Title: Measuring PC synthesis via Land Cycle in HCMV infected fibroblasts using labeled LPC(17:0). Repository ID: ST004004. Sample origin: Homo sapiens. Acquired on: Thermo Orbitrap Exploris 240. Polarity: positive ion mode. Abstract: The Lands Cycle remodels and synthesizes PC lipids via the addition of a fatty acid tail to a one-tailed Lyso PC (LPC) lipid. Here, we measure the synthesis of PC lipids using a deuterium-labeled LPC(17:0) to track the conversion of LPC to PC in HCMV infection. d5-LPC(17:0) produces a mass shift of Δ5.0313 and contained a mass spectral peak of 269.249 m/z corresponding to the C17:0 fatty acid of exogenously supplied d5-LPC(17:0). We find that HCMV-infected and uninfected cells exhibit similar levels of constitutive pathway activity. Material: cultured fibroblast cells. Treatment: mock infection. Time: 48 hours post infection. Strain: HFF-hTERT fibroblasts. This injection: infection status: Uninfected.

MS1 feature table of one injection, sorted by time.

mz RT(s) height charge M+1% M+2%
995.8829 725 6.1e4 - - -
532.4480 725 5.2e4 - - -
756.6987 725 4.9e4 - - -
721.5893 727 9.1e4 - - -
738.7123 727 3.9e5 1 60 15
654.6184 727 3.5e5 1 60 10
800.7278 727 1.5e5 - - -
716.6340 727 1.3e5 1 71 -
447.3468 727 5.9e4 - - -
659.5738 728 6.1e5 1 47 14
942.8482 728 5.1e5 1 66 -
867.8176 728 3.6e5 1 52 20
904.8345 728 2.5e5 - - -
921.7307 728 1.9e5 1 71 -
713.6483 728 6.4e4 - - -
503.1074 728 5.0e4 - - -
867.7415 729 5.0e5 1 66 -
692.6340 729 3.7e5 1 56 16
697.5893 729 2.6e5 1 48 13
952.9139 729 1.5e5 - - -
742.6500 729 1.2e5 1 56 -
883.7151 729 7.2e4 1 86 -
724.6965 729 6.4e4 - - -
936.8010 729 6.2e4 1 63 -
917.7570 729 6.1e4 1 72 -
973.7449 729 5.8e4 1 64 -
551.3558 729 5.1e4 - - -
258.2701 729 5.1e4 - - -
279.0933 729 4.8e4 - - -
762.7124 729 6.6e4 - - -
826.7437 730 7.1e4 1 68 -
747.6049 730 5.8e4 - - -
829.7258 731 4.1e5 1 69 20
894.8453 731 2.9e5 1 51 16
912.8011 731 2.3e5 - - -
866.8174 731 2.0e5 - - -
951.9108 731 2.0e5 - - -
869.7477 731 1.1e5 - - -
949.8904 731 1.1e5 - - -
996.8948 732 1.4e5 1 81 -
1034.9114 732 9.2e4 1 70 -
953.9179 732 6.1e4 - - -
845.7000 732 5.8e4 - - -
1020.8954 732 4.9e4 - - -
527.3194 732 5.0e4 - - -
658.4104 733 4.8e4 - - -
893.7571 734 3.2e5 - - -
977.9267 734 7.1e4 - - -
734.6809 734 4.9e4 - - -
776.7280 735 3.4e5 1 67 21
939.9106 735 1.0e5 1 86 -
685.5895 735 6.1e4 - - -
335.2792 735 5.2e4 - - -
855.8158 736 1.9e5 1 56 -
680.6338 736 7.0e4 - - -
462.1466 736 5.1e4 - - -
893.8351 736 4.7e5 - - -
892.8330 736 4.2e5 - - -
906.8476 736 2.4e5 1 54 -
894.7586 736 2.3e5 1 42 -
684.6654 736 9.2e4 - - -
764.7283 736 8.3e4 - - -
923.7293 736 7.8e4 - - -
978.9304 736 5.9e4 - - -
764.6395 736 4.9e4 - - -
1037.8508 736 4.9e4 - - -
1272.1583 737 5.2e5 1 92 43
1267.2028 737 2.2e5 1 92 48
938.8170 737 1.5e5 1 58 -
1481.3295 737 1.5e5 1 49 -
1351.2956 737 1.5e5 1 85 -
871.7152 737 1.5e5 1 70 -
713.7002 737 1.0e5 - - -
1480.3260 737 9.7e4 - - -
685.6685 737 7.7e4 - - -
529.4138 737 6.0e4 - - -
1022.9108 737 5.0e4 - - -
484.1553 737 4.8e4 - - -
642.6179 737 3.2e5 1 52 16
719.6528 737 1.2e5 - - -
725.3661 737 5.1e4 - - -
718.6500 738 1.7e5 - - -
663.5476 738 1.3e5 1 37 -
802.7436 738 1.2e5 1 59 -
723.6050 738 9.8e4 1 59 -
987.8576 738 8.1e4 1 44 -
932.7765 739 6.6e4 1 46 -
1506.3411 739 5.3e4 1 118 -
1298.1731 740 1.8e5 1 121 50
1294.2224 740 1.2e5 - - -
1720.4656 740 8.8e4 1 117 -
306.2768 740 7.8e4 - - -
880.8157 740 6.5e4 - - -
846.7545 740 5.0e4 - - -
898.7352 741 1.3e5 - - -
884.7670 741 1.1e5 - - -
883.8395 741 1.0e5 - - -
1293.2193 741 8.1e4 - - -
429.0886 741 7.2e4 - - -
887.7908 741 6.8e4 - - -
465.2675 741 5.6e4 - - -
950.8166 741 1.7e5 1 67 -
577.5190 741 9.3e4 - - -
949.7442 742 1.1e5 1 64 -
966.7343 742 4.9e4 - - -
881.8328 742 4.8e5 1 64 -
883.7634 742 4.0e5 - - -
914.8167 742 3.6e5 1 63 -
965.9267 742 3.4e5 1 65 15
689.5634 742 3.2e5 1 59 16
908.8636 742 2.8e5 1 68 24
1532.3555 742 2.2e5 1 115 76
1974.7880 742 1.9e5 1 87 106
1403.3283 742 1.7e5 1 112 -
741.5766 742 1.7e5 1 48 -
1063.8671 742 9.5e4 1 105 40
750.5591 742 9.4e4 - - -
758.5675 742 9.3e4 - - -
1035.9137 742 8.7e4 - - -
977.8355 742 6.5e4 - - -
651.6078 742 6.2e4 - - -
926.8171 743 4.6e5 1 66 -
695.6449 743 3.3e5 1 50 -
897.7307 743 2.9e5 - - -
1010.9104 743 2.8e5 1 66 -
724.6965 743 2.7e5 1 41 -
998.9103 743 2.3e5 1 63 -
843.7411 743 1.8e5 1 63 -
542.4261 743 1.7e5 - - -
682.6493 743 1.4e5 - - -
750.7125 743 1.1e5 - - -
420.3189 743 9.8e4 - - -
952.9144 743 5.7e4 - - -
1558.3719 743 5.6e4 1 135 -
880.8309 744 9.3e4 - - -
906.2593 744 4.8e4 - - -
700.2536 744 8.0e4 - - -
706.6499 744 7.4e4 - - -
931.7724 745 1.2e5 - - -
919.7722 745 7.1e4 - - -
550.2171 745 5.8e4 - - -
790.7434 745 4.9e4 - - -
603.5343 746 6.7e4 - - -
880.7451 746 4.9e4 - - -
923.7459 747 2.3e5 1 74 33
975.7596 747 8.2e4 - - -
920.7758 747 5.4e4 - - -
944.8638 748 5.3e5 1 75 -
661.5897 748 2.4e5 - - -
828.7595 748 6.0e4 - - -
538.1627 748 4.9e4 - - -
656.6333 748 4.8e4 - - -
930.8361 748 1.8e5 - - -
953.9263 748 1.5e5 1 58 -
906.8511 748 1.5e5 - - -
744.6657 748 7.8e4 - - -
877.7263 748 6.2e4 1 67 -
885.7313 748 6.0e4 1 55 -
749.6214 748 5.5e4 - - -
646.4734 748 5.1e4 - - -
869.7570 749 4.7e5 1 68 20
869.8325 749 1.9e5 1 61 -
1036.9263 749 8.4e4 - - -
778.7437 749 4.4e5 1 63 15
957.7874 749 5.8e4 1 61 -
694.6498 750 4.7e5 1 48 13
699.6049 750 3.8e5 1 61 12
952.8328 750 1.8e5 1 75 -
764.7284 751 8.7e4 1 45 -
1024.9263 751 8.4e4 1 84 32
1037.9292 751 8.2e4 - - -
940.8324 751 1.6e5 1 66 -
662.5911 752 1.2e5 - - -
741.7314 752 6.5e4 - - -
973.7260 752 5.1e4 - - -
221.1172 753 7.5e4 - - -
908.2582 753 5.5e4 - - -
1795.4861 753 5.6e4 1 126 -
895.8493 754 2.7e5 1 61 16
979.9419 754 1.6e5 1 64 -
1317.1149 754 6.6e4 - - -
895.7732 754 3.1e5 - - -
928.8327 755 4.7e5 1 76 -
1012.9262 755 3.4e5 1 76 -
978.8481 755 7.3e4 1 72 -
854.7750 755 6.2e4 1 44 -
770.6800 755 5.7e4 1 60 -
922.8793 756 4.7e5 1 65 27
933.7879 756 1.4e5 1 65 26
1052.8642 756 8.2e4 - - -
941.9264 756 5.9e4 1 59 -
857.7570 756 6.1e5 1 63 16
894.8486 756 2.1e5 - - -
687.6051 756 1.7e5 1 64 -
683.6532 756 6.8e4 - - -
969.7737 756 4.8e4 - - -
766.7439 757 1.4e5 1 53 -
682.6497 757 8.5e4 - - -
873.7316 757 6.6e4 1 62 -
579.5346 757 4.8e4 - - -
804.7593 758 2.2e5 1 65 -
720.6657 758 2.0e5 1 58 20
968.7703 758 8.4e4 - - -
1053.8675 758 7.1e4 - - -
663.6072 758 6.9e4 - - -
240.2686 758 6.4e4 - - -
1319.1278 758 5.7e4 - - -
916.8327 759 3.4e5 1 75 -
1000.9261 759 2.2e5 1 91 37
725.6209 759 1.6e5 1 47 -
921.7880 760 1.1e5 1 55 -
967.9420 760 7.3e4 - - -
429.1454 760 5.3e4 - - -
883.8479 761 1.4e5 1 51 -
948.8950 761 4.7e5 1 75 -
899.7466 761 1.1e5 1 60 -
968.9451 762 5.8e4 - - -
920.8640 763 2.8e5 1 78 -
1318.1186 763 5.0e4 - - -
954.8482 763 2.0e5 1 66 -
1038.9417 763 1.2e5 1 78 36
966.8478 763 6.5e4 - - -
959.8038 764 7.1e4 1 46 -
993.9580 764 5.0e4 - - -
1870.5036 766 4.9e4 1 95 84
946.8793 766 2.9e5 1 70 -
670.6494 766 1.7e5 1 55 -
925.7621 766 9.0e4 1 61 24
974.9106 767 4.4e5 1 76 -
754.7437 767 4.3e5 1 50 15
740.7283 767 7.7e4 1 58 -
369.3516 768 5.7e5 1 28 -
942.8483 768 1.6e5 - - -
909.8651 768 1.4e5 1 42 -
1026.9418 768 7.3e4 1 78 -
871.8482 768 6.2e4 - - -
955.9416 768 5.0e4 - - -
936.8945 768 2.8e5 1 66 -
908.8647 768 1.5e5 - - -
871.7730 769 3.4e5 - - -
887.7467 769 5.7e4 - - -
701.6206 770 4.2e5 1 60 14
696.6656 770 3.4e5 1 66 18
936.8069 770 1.2e5 - - -
766.7434 770 7.6e4 1 60 -
504.3127 770 4.8e4 - - -
780.7594 771 3.9e5 1 60 18
447.1559 771 5.2e4 - - -
943.8515 771 9.9e4 - - -
738.7125 771 5.2e4 - - -
930.8485 772 5.7e5 1 59 30
935.8034 772 1.5e5 - - -
836.8062 772 7.4e4 1 47 -
1014.9420 773 4.2e5 1 82 28
892.8330 773 4.0e5 1 69 24
976.9263 773 3.8e5 1 71 25
969.8667 773 6.7e4 - - -
1430.2448 773 6.2e4 - - -
920.9008 773 5.9e4 1 83 -
856.7909 773 4.9e4 - - -
772.6969 774 5.3e4 - - -
546.3598 775 6.2e4 - - -
1345.1460 776 1.3e5 - - -
968.8635 776 1.2e5 - - -
946.9168 776 8.3e4 1 65 -
1429.2401 776 7.6e4 - - -
1004.9501 776 7.0e4 - - -
1002.9419 777 1.8e5 - - -
862.8216 777 6.9e4 1 62 -
807.7783 777 6.9e4 1 32 -
918.8484 777 2.2e5 1 68 -
727.6365 777 8.8e4 1 63 -
722.6816 778 1.1e5 1 49 -
1003.9455 778 1.1e5 - - -
1346.1498 778 9.6e4 - - -
806.7746 778 8.7e4 - - -
957.8672 779 1.9e5 - - -
923.8050 780 5.5e4 1 75 -
1040.9577 780 1.2e5 1 87 26
961.8199 780 6.2e4 1 86 -
885.7883 781 4.0e5 1 69 21
956.8640 781 2.8e5 - - -
950.9107 781 2.5e5 1 73 26
922.8790 781 1.4e5 1 65 25
1347.1585 782 8.8e4 - - -
1029.9614 783 5.1e4 - - -
1028.9577 785 6.1e4 - - -
1348.1642 785 7.7e4 - - -
911.8040 786 2.0e5 1 60 24
832.7907 787 1.8e5 1 59 19
976.9260 787 1.8e5 1 66 -
748.6971 787 1.7e5 1 53 -
948.8941 787 1.0e5 1 75 -
753.6520 787 9.1e4 1 65 -
1066.9736 787 5.2e4 1 93 -
1018.2874 787 9.2e4 2 101 -
1017.7875 789 7.0e4 - - -
937.8198 790 1.3e5 1 86 31
932.8640 790 5.2e5 1 66 30
1016.9578 790 4.5e5 1 76 27
1002.9419 790 8.8e4 - - -
974.9101 790 8.5e4 1 68 -
1054.9725 790 5.3e4 1 90 -
1431.2539 790 4.9e4 - - -
970.8793 791 8.9e4 1 76 -
838.8225 792 4.9e4 1 58 -
894.8486 793 1.2e5 1 63 -
858.8064 793 5.2e4 - - -
774.7126 794 6.0e4 1 54 -
1044.9805 794 5.6e4 - - -
959.8827 795 2.2e5 - - -
978.9417 795 7.9e4 1 69 -
958.8793 797 3.6e5 - - -
1042.9734 797 2.1e5 1 74 -
1373.1772 797 1.3e5 1 85 -
920.8643 797 8.9e4 1 80 -
1004.9579 797 7.9e4 1 53 -
963.8346 797 6.1e4 - - -
948.9327 797 5.9e4 1 63 -
1457.2720 797 5.3e4 - - -
729.6518 798 1.4e5 1 63 -
369.3516 798 1.2e5 1 30 -
1054.7976 798 6.6e4 2 166 -
724.6970 799 1.5e5 1 55 -
808.7906 799 1.5e5 1 56 21
1459.2842 799 5.2e4 - - -
1030.9736 800 5.7e4 - - -
1031.9769 802 5.6e4 - - -
1068.9893 802 5.6e4 - - -
755.6677 804 6.4e4 1 76 -
913.8196 805 4.5e5 1 63 26
978.9421 805 3.9e5 1 76 25
950.9110 805 1.9e5 1 60 -
964.9263 805 1.1e5 1 57 21
1375.1898 805 1.0e5 - - -
750.7128 805 8.5e4 1 56 -
929.7936 805 7.0e4 1 44 -
1069.9931 805 5.1e4 - - -
1460.2897 805 5.1e4 - - -
834.8057 805 7.2e4 1 77 -
1057.9934 805 4.8e4 1 65 -
1376.1946 807 8.3e4 1 49 -
972.8955 807 1.3e5 1 63 -
1056.9889 807 8.2e4 - - -
1091.8071 808 5.9e4 2 161 -
934.8795 809 2.1e5 1 66 34
1018.9741 809 1.2e5 1 97 33
940.8344 809 4.8e4 - - -
776.7284 812 1.6e5 1 47 -
860.8221 812 1.4e5 1 54 23
960.8950 813 3.5e5 - - -
1044.9892 813 2.0e5 1 64 27
781.6835 813 9.1e4 1 61 -
965.8510 813 6.6e4 1 89 -
961.8984 816 2.5e5 - - -
987.9142 816 2.5e5 - - -
1071.0052 816 1.1e5 1 85 36
1401.2090 816 1.0e5 1 77 -
991.8660 817 4.8e4 1 71 -
1128.8161 817 5.4e4 2 146 -
948.8952 820 6.5e4 1 66 -
922.8573 822 5.7e4 1 55 -
974.9104 824 9.8e4 1 61 25
1059.0053 824 6.4e4 1 67 -
1404.2263 824 5.9e4 - - -
757.6834 824 2.9e5 1 62 18
369.3517 824 1.8e5 1 33 -
836.8219 825 4.0e5 1 56 17
752.7282 825 3.5e5 1 57 16
1403.2207 826 8.0e4 - - -
822.8061 826 6.7e4 1 70 -
517.4466 826 8.8e4 - - -
1000.9273 826 5.2e4 1 90 -
1165.8250 827 5.2e4 2 170 -
936.8952 828 9.3e4 1 55 -
1020.9895 828 5.3e4 1 56 -
778.7437 829 1.0e5 1 63 -
783.6988 829 6.3e4 1 55 -
863.8408 830 8.7e4 - - -
862.8370 830 8.4e4 - - -
963.9138 831 9.0e4 - - -
1047.0049 832 1.1e5 1 65 -
988.9252 834 1.9e5 1 68 -
1073.0207 834 1.2e5 1 79 28
1202.8351 834 6.5e4 2 117 -
1014.9423 838 6.5e4 - - -
1099.0362 838 7.7e4 1 67 -
1429.2397 838 7.2e4 1 95 -
1015.9451 838 7.2e4 1 36 -
1431.2519 841 7.2e4 - - -
1239.8440 843 5.6e4 2 166 -
1432.2582 843 5.6e4 - - -
838.8377 848 7.5e4 1 63 -
759.6993 848 6.2e4 1 77 -
864.8532 850 2.7e5 1 69 27
780.7593 850 2.1e5 1 57 23
785.7146 850 1.8e5 1 61 15
369.3517 850 1.3e5 1 30 -
990.9407 852 6.9e4 1 64 -
1457.2715 857 5.0e4 - - -
